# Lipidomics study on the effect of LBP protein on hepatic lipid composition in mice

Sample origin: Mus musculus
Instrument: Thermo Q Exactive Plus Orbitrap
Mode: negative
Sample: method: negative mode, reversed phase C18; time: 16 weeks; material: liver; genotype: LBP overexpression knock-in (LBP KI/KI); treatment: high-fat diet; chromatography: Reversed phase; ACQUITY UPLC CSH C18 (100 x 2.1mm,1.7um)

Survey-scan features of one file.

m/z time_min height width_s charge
635.3624 3.86 1.2e5 11 1
553.4558 3.86 1.1e5 11 1
543.4265 3.86 6.0e4 11 -
570.4456 3.86 5.1e4 10 -
669.2771 3.91 6.8e4 11 -
525.4238 3.93 3.5e4 7 -
588.8335 3.95 3.6e4 20 -
243.9451 4.00 3.7e4 139 -
638.8302 4.02 3.9e4 58 -
311.9324 4.04 3.6e4 20 -
324.2522 4.09 3.5e4 68 -
232.9299 4.11 3.8e4 5 -
225.8956 4.11 3.7e4 23 -
669.2635 4.13 7.0e4 11 -
731.2333 4.13 5.7e4 10 -
523.2600 4.13 4.9e4 11 -
550.2792 4.16 1.5e5 11 1
601.2766 4.16 1.3e5 11 1
663.2464 4.16 5.8e4 10 -
214.9498 4.16 4.6e4 24 -
577.3154 4.16 4.1e4 6 -
262.8780 4.16 3.5e4 62 -
468.3001 4.18 7.0e4 8 -
595.2594 4.18 5.6e4 9 -
450.8419 4.20 4.0e4 123 -
596.3905 4.25 1.6e5 12 1
215.0673 4.25 3.8e4 15 -
494.6145 4.27 4.0e4 27 -
403.2619 4.27 3.6e4 9 -
540.3275 4.29 2.9e5 5 1
336.8565 4.29 1.8e5 11 -
262.7669 4.29 8.7e4 8 -
410.8621 4.29 7.0e4 45 -
566.3436 4.29 6.5e4 7 -
260.7701 4.29 6.0e4 22 -
608.8063 4.29 4.6e4 83 -
478.8489 4.29 4.5e4 37 -
467.2397 4.29 4.3e4 16 -
546.8365 4.29 4.0e4 31 -
599.3181 4.29 3.7e4 9 -
